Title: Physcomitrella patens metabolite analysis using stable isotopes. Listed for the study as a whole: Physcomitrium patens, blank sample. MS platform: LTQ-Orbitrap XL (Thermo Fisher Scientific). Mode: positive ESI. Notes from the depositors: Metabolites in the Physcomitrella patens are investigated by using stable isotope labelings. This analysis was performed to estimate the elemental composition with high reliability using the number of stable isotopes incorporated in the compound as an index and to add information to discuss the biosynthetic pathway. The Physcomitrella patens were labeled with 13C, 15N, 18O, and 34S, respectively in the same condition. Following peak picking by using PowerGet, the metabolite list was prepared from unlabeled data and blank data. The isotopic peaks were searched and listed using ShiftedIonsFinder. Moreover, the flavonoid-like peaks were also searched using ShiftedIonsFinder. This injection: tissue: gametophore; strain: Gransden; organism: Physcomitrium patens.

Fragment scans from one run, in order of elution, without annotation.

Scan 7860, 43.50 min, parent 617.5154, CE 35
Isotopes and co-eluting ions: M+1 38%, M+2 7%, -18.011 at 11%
335.3814 [4];
337.3207 [7];
339.4222 [5];
491.4773 [4];
505.5798 [6];
507.4171 [4];
519.4944 [9];
525.4908 [21];
533.3727 [6];
543.5068 [18];
547.4963 [4];
561.4474 [3];
581.4938 [6];
599.4409 [100]

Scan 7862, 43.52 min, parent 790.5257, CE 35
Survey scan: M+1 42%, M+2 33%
361.3044 [4];
647.4103 [100];
648.4785 [41];
649.4617 [11];
770.3341 [3];
771.5363 [5];
772.3969 [13];
773.4075 [7]

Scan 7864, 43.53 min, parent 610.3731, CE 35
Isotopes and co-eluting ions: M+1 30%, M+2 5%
184.1096 [100];
551.2874 [3];
591.4276 [2];
592.4123 [3]

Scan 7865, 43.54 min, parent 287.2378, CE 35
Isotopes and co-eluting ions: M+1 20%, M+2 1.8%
149.1660 [5];
161.1510 [4];
163.1648 [4];
173.1838 [3];
175.1056 [19];
189.1602 [3];
199.1690 [8];
201.2189 [5];
203.2390 [5];
215.2492 [4];
227.2819 [3];
231.2385 [7];
259.2653 [5];
269.2621 [100]

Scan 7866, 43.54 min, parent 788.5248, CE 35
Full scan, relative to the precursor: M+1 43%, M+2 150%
361.3626 [5];
647.3398 [100];
770.4989 [2]

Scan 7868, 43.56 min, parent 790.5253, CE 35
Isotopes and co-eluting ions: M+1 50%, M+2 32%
361.3423 [6];
646.8863 [17];
647.5140 [100];
648.4257 [47];
649.4055 [14];
650.5487 [3];
771.4428 [2];
772.4146 [20];
773.4658 [9]

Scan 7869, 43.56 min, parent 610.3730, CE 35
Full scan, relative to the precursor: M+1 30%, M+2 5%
184.0182 [100];
551.3766 [3];
591.4850 [3];
592.3961 [2]

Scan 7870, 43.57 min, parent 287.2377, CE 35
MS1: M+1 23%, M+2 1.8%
149.1942 [5];
161.1754 [4];
163.1548 [3];
173.2230 [3];
175.1168 [17];
187.1530 [7];
199.1767 [6];
203.1270 [5];
213.2565 [8];
215.2552 [4];
229.2404 [5];
231.2492 [6];
259.2846 [5];
269.2373 [100]

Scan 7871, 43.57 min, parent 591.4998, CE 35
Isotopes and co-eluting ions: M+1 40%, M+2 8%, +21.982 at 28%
243.2112 [8];
261.2341 [28];
279.2416 [3];
313.2685 [65];
317.2924 [15];
335.2985 [55];
499.5240 [2];
573.4149 [100]

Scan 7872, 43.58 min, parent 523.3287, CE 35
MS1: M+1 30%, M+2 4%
171.0910 [12];
184.0811 [35];
203.2437 [22];
269.2720 [55];
285.3312 [16];
287.3488 [28];
361.2419 [51];
377.2605 [14];
395.4073 [9];
431.2665 [12];
469.3503 [23];
487.3315 [24];
504.3897 [100];
505.3215 [82]

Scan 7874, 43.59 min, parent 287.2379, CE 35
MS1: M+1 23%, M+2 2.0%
159.1267 [4];
161.1629 [5];
175.1250 [18];
187.1799 [6];
199.1564 [7];
201.2356 [5];
203.2020 [3];
213.1853 [8];
215.1850 [4];
229.2471 [5];
243.2657 [2];
259.1834 [5];
269.2059 [100];
270.2295 [17]

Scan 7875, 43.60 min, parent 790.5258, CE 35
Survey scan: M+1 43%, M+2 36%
478.3471 [4];
496.1198 [4];
496.7603 [3];
534.3624 [9];
589.3246 [2];
647.9125 [29];
648.5393 [57];
649.4476 [42];
690.4274 [3];
736.7282 [2];
746.1829 [3];
754.5915 [3];
771.8663 [17];
772.5386 [100]

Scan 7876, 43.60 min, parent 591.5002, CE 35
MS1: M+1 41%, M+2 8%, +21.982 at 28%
261.1804 [25];
279.3006 [3];
313.2905 [66];
317.2784 [15];
335.3702 [59];
573.4254 [100]

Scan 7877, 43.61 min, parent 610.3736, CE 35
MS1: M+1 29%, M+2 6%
184.0611 [100];
550.4661 [2];
551.3889 [5];
591.7108 [2];
592.3912 [4]

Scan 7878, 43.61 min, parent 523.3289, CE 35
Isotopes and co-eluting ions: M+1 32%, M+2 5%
171.0985 [9];
184.1167 [28];
185.2304 [8];
269.3104 [45];
287.2067 [22];
311.3239 [7];
361.2878 [45];
377.2711 [13];
395.3501 [7];
431.3593 [10];
469.4269 [20];
487.3036 [16];
504.3642 [100];
505.3335 [62]

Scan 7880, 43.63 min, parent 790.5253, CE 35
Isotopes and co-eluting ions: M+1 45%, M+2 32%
361.4402 [3];
496.6080 [2];
534.2963 [2];
647.3625 [100];
648.3823 [44];
649.4128 [15];
650.5126 [2];
770.4794 [2];
771.7636 [6];
772.4807 [19];
773.3716 [10]

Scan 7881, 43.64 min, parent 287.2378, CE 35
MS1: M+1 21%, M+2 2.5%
149.1676 [6];
161.0903 [4];
163.1981 [3];
173.2092 [4];
175.1107 [16];
187.2043 [7];
199.1992 [7];
201.1870 [4];
203.2415 [5];
213.2009 [9];
215.2386 [4];
231.1720 [6];
259.1622 [6];
269.2487 [100]

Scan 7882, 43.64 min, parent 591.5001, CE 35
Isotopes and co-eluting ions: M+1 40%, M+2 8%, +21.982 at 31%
261.2358 [28];
299.3162 [3];
313.3647 [75];
317.3647 [18];
335.2491 [63];
499.5889 [3];
572.8267 [12];
573.4340 [100]

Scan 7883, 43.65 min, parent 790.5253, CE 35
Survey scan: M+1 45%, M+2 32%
479.3201 [3];
496.8896 [6];
534.4938 [2];
535.3232 [5];
649.2761 [3];
650.3926 [14];
651.4894 [3];
755.4349 [2];
772.2789 [11];
773.4069 [100]

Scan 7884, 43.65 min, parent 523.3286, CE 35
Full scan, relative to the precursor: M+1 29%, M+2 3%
184.1176 [36];
185.1612 [12];
199.2371 [9];
203.2288 [16];
267.2204 [11];
269.2894 [46];
285.2220 [12];
361.3328 [46];
377.3401 [11];
431.2806 [10];
469.4457 [21];
487.3659 [21];
504.3688 [100];
505.2950 [72]

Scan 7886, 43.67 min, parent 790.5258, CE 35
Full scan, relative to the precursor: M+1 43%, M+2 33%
361.3443 [4];
534.2382 [4];
647.4073 [100];
648.4933 [44];
649.4808 [9];
650.4675 [4];
735.9503 [3];
770.3903 [2];
771.5345 [3];
772.4498 [27];
773.4232 [11]

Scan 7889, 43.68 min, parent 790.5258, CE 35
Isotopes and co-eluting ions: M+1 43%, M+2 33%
478.3294 [3];
479.4041 [3];
496.0462 [2];
497.3035 [3];
534.3604 [7];
535.4224 [4];
552.1327 [2];
648.5871 [2];
649.3742 [3];
650.3835 [14];
691.4684 [4];
755.5972 [3];
772.5284 [30];
773.5020 [100]

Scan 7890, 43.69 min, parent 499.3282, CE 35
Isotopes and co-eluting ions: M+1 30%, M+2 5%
263.2523 [15];
305.3717 [7];
335.3034 [12];
337.2624 [100];
353.3192 [15];
365.3306 [7];
371.3716 [21];
379.3617 [6];
389.2754 [10];
407.3489 [9];
427.2590 [8];
445.3358 [45];
463.3615 [36];
481.2078 [55]

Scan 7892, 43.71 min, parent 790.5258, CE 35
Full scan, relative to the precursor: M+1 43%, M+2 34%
361.4227 [4];
478.3350 [3];
534.3879 [3];
647.3553 [100];
648.4048 [42];
649.5349 [11];
650.5379 [3];
771.4780 [5];
772.4241 [27];
773.4595 [9]

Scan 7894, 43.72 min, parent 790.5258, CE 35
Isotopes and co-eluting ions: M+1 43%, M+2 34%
478.5705 [2];
496.3833 [5];
497.3071 [3];
534.4130 [5];
535.3257 [5];
590.4944 [2];
649.3580 [2];
650.2936 [6];
651.2504 [3];
691.3649 [3];
755.3689 [3];
772.5225 [36];
773.4266 [100];
782.0579 [2]

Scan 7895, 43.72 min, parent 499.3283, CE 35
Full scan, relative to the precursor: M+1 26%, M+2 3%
245.2248 [15];
263.2448 [16];
305.3701 [10];
335.3183 [13];
337.2545 [100];
353.2551 [16];
371.3490 [24];
379.2774 [9];
389.3224 [10];
407.2628 [13];
427.3377 [9];
445.3541 [51];
463.2469 [42];
481.4375 [54]

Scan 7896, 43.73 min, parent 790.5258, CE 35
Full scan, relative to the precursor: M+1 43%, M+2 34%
478.4844 [2];
480.4545 [3];
496.4391 [6];
497.4863 [2];
534.4343 [6];
536.4055 [7];
591.4973 [4];
650.3743 [2];
651.4594 [6];
691.3174 [2];
692.4188 [3];
772.3775 [7];
773.4636 [42];
774.4041 [100]

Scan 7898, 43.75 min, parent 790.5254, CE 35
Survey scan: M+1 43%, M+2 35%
361.3480 [4];
496.5084 [3];
534.4447 [2];
647.3926 [100];
648.4266 [44];
649.5079 [14];
650.6352 [2];
770.6108 [4];
771.6819 [4];
772.3841 [29];
773.4805 [13]

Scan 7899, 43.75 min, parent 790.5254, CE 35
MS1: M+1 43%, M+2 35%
479.5266 [3];
496.3935 [7];
497.4282 [4];
534.4068 [4];
535.5526 [3];
590.3011 [4];
621.4985 [3];
648.5090 [6];
649.8774 [5];
650.5853 [10];
651.3466 [3];
691.0143 [7];
772.6084 [47];
773.5544 [100]

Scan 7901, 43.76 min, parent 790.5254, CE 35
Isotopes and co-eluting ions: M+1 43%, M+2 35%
478.3754 [4];
496.2979 [9];
534.4215 [4];
535.4188 [4];
536.5025 [7];
552.4375 [4];
591.4316 [4];
650.4457 [5];
651.4476 [9];
691.3719 [3];
756.2094 [4];
772.7066 [11];
773.4427 [100];
774.4500 [96]

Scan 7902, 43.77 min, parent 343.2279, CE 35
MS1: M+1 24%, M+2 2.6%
135.1446 [11];
145.0867 [20];
151.0949 [9];
163.1421 [27];
203.1379 [13];
207.1497 [10];
209.1952 [18];
221.1385 [100];
251.1921 [10];
263.1960 [54];
269.2640 [14];
287.2646 [27];
307.2318 [15];
325.1985 [60]

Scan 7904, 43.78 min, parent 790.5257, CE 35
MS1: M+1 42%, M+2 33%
361.2308 [3];
496.5203 [3];
646.7303 [5];
647.3989 [100];
648.3924 [40];
649.4588 [12];
650.5329 [4];
690.5219 [2];
771.5328 [4];
772.4058 [31];
773.4975 [11]

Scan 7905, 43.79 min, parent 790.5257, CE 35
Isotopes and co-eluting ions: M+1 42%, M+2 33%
478.5416 [4];
479.3709 [5];
496.3302 [6];
497.4885 [4];
534.1597 [4];
535.3681 [6];
590.3010 [3];
649.3282 [4];
650.4509 [9];
651.4241 [3];
691.5575 [3];
755.7183 [2];
772.5670 [42];
773.3730 [100]

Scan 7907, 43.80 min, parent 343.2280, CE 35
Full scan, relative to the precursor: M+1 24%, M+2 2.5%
134.9834 [10];
145.0970 [20];
151.0465 [8];
163.1315 [25];
165.0871 [10];
207.2098 [9];
209.1331 [16];
221.1210 [100];
263.2093 [48];
269.1335 [16];
286.1982 [8];
287.2686 [26];
307.3022 [14];
325.2175 [63]

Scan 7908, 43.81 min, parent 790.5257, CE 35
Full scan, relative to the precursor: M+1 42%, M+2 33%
496.2308 [3];
497.7031 [6];
534.3480 [3];
536.3410 [5];
554.4391 [2];
590.8212 [2];
649.8785 [2];
650.6883 [5];
651.6050 [6];
652.3571 [2];
691.0599 [3];
772.4752 [7];
773.4271 [70];
774.4358 [100]

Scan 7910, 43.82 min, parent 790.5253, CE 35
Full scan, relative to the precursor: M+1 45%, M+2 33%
361.3044 [5];
496.3904 [3];
647.4484 [100];
648.4822 [32];
649.4195 [10];
650.5764 [2];
756.1740 [2];
771.7357 [3];
772.5004 [24];
773.3752 [8]

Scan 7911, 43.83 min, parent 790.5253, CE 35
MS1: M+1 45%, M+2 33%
496.4915 [4];
497.4847 [3];
534.3356 [7];
535.3574 [4];
649.7545 [3];
650.7248 [7];
651.4437 [6];
691.5080 [2];
773.3068 [100]

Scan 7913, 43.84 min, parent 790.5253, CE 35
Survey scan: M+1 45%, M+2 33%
478.5081 [3];
479.4226 [4];
496.3615 [6];
497.3955 [4];
534.4682 [5];
535.4254 [4];
536.3749 [7];
590.5105 [4];
650.4212 [9];
651.4197 [7];
691.3959 [3];
772.7689 [14];
773.4660 [100];
774.3842 [90]

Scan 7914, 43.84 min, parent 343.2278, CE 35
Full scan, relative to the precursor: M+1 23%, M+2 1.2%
145.1927 [20];
161.1552 [10];
163.1133 [35];
165.0728 [10];
203.1423 [14];
209.1982 [18];
221.2491 [100];
251.1817 [11];
263.1750 [46];
269.2714 [15];
286.1161 [12];
287.2545 [30];
307.2389 [16];
325.3720 [67]

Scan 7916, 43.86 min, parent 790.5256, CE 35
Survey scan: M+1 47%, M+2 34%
269.2888 [3];
361.3859 [4];
496.3745 [3];
534.3754 [5];
646.8687 [14];
647.5031 [100];
648.4547 [54];
649.4259 [10];
650.3992 [4];
770.2332 [2];
771.6838 [6];
772.4404 [29];
773.4127 [16]

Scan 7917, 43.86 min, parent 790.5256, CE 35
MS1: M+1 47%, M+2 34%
478.3874 [4];
496.4095 [6];
497.4916 [10];
534.3529 [5];
535.3700 [5];
590.4283 [6];
649.3698 [4];
650.4062 [9];
651.2156 [6];
691.3188 [3];
755.6197 [4];
772.9240 [33];
773.5563 [100]

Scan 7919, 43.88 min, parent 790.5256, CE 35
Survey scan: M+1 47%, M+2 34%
496.4219 [5];
498.4417 [5];
535.3591 [3];
536.4120 [6];
553.9299 [2];
591.5457 [4];
650.5809 [3];
651.4490 [6];
652.3011 [3];
692.3769 [3];
772.2532 [5];
773.4071 [36];
774.5092 [100]

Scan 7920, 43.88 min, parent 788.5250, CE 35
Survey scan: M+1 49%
361.3619 [6];
646.8051 [14];
647.4327 [100];
770.5609 [3]

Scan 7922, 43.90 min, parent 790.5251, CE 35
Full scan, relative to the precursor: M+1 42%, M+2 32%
361.3120 [3];
478.3570 [2];
496.1216 [2];
534.3194 [4];
647.3680 [100];
648.3670 [47];
649.4279 [9];
650.4692 [3];
770.2913 [2];
771.3071 [4];
772.3875 [29];
773.4593 [14]

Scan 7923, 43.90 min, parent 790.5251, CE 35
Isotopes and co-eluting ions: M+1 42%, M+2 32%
297.1698 [3];
478.2949 [3];
479.4460 [8];
496.4749 [5];
534.3328 [3];
535.3647 [4];
590.5569 [2];
649.3015 [3];
650.4421 [12];
651.4329 [5];
691.4427 [6];
755.6821 [3];
772.5842 [26];
773.4462 [100]

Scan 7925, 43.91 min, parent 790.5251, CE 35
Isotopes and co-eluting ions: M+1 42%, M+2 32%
466.1393 [2];
480.7277 [3];
496.4500 [6];
534.7596 [2];
536.2585 [5];
591.5698 [5];
613.3075 [4];
630.3367 [4];
649.8155 [5];
651.3852 [11];
692.0049 [3];
772.3206 [5];
773.5804 [61];
774.4583 [100]

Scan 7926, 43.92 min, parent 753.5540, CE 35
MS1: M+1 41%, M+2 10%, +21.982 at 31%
337.3462 [10];
414.3348 [9];
456.5495 [11];
496.7380 [14];
497.3991 [15];
581.3752 [9];
590.5516 [13];
675.3409 [21];
708.1951 [12];
717.2789 [32];
727.9121 [10];
734.7756 [52];
735.4899 [100];
736.5342 [9]

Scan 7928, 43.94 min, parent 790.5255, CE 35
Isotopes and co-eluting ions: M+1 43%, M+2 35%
361.2714 [5];
647.3690 [100];
648.4277 [44];
649.4257 [10];
650.4168 [5];
770.9086 [3];
771.7173 [5];
772.3483 [25];
773.4320 [11]

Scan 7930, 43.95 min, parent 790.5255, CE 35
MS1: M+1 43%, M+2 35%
479.3043 [2];
497.4996 [4];
534.4239 [6];
535.4365 [5];
553.2864 [2];
590.4632 [3];
649.4216 [3];
650.4062 [17];
651.5691 [7];
690.9023 [3];
755.5976 [4];
759.3726 [3];
772.8575 [48];
773.4714 [100]

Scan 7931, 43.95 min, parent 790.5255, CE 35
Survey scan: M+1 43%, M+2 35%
479.0968 [3];
496.3152 [5];
497.2565 [5];
534.3041 [4];
535.3763 [6];
536.4709 [8];
591.3618 [4];
649.9546 [3];
650.9277 [7];
651.5290 [11];
652.4070 [4];
691.3754 [4];
773.3539 [85];
774.3941 [100]

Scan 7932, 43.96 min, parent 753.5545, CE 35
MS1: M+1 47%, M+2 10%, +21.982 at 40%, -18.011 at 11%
405.3353 [10];
479.3235 [7];
511.0955 [11];
573.4295 [10];
591.3488 [20];
654.9603 [12];
661.4294 [9];
675.3179 [26];
689.7188 [13];
699.3380 [17];
707.2504 [8];
717.5253 [24];
734.7551 [35];
735.5147 [100]

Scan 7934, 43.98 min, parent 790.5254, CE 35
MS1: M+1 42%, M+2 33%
361.2884 [3];
534.3289 [3];
647.3864 [100];
648.4215 [37];
649.3208 [11];
650.3981 [4];
771.0207 [3];
772.3841 [25];
773.4163 [9]

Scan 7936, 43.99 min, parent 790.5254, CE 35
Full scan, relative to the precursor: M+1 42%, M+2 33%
478.3845 [2];
496.6508 [3];
497.5334 [4];
535.3309 [4];
590.3739 [2];
650.2400 [12];
651.4387 [5];
691.4218 [5];
772.3557 [6];
773.3947 [100]

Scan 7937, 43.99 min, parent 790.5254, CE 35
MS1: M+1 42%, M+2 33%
478.2906 [5];
496.3806 [8];
497.3596 [4];
498.4560 [5];
534.5598 [4];
535.4565 [4];
536.3872 [7];
650.1741 [8];
651.3870 [9];
692.1911 [4];
756.6585 [4];
772.1923 [6];
773.5658 [79];
774.5527 [100]

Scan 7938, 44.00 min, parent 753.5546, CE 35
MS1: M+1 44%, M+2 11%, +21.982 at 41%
405.0699 [7];
479.2742 [7];
509.5521 [6];
611.3749 [14];
655.5650 [8];
671.7738 [6];
672.4539 [12];
675.2244 [12];
699.6250 [9];
716.8362 [8];
717.6009 [8];
734.6773 [27];
735.4522 [100];
736.3159 [7]

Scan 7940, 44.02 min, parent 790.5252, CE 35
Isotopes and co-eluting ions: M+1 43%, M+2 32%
361.2720 [3];
534.3727 [3];
647.2867 [100];
648.4128 [47];
649.5342 [9];
650.5077 [3];
690.4180 [3];
771.6569 [4];
772.4493 [19];
773.5301 [7]

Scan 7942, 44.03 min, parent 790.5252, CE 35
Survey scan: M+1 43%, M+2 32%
496.2114 [6];
497.3235 [4];
534.4401 [6];
535.4355 [3];
648.5893 [3];
649.6932 [4];
650.5102 [14];
651.4219 [8];
691.3195 [3];
755.3330 [4];
772.5191 [35];
773.4971 [100]

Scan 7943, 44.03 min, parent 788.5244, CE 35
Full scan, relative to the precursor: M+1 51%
361.2986 [7];
647.3773 [100];
770.4993 [2]

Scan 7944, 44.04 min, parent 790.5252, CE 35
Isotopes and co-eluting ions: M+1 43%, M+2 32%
478.3161 [7];
479.2865 [3];
480.3941 [4];
496.3997 [5];
534.4055 [4];
536.4761 [4];
649.0007 [4];
650.1087 [5];
651.3322 [18];
692.5643 [7];
756.5229 [3];
772.2646 [5];
773.4272 [72];
774.5000 [100]

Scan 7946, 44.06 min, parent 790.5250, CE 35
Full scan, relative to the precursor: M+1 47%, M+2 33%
269.2752 [2];
361.3124 [5];
647.4285 [100];
648.4149 [38];
649.4083 [12];
650.5305 [4];
770.2116 [2];
771.7596 [5];
772.4909 [21];
773.5682 [7]
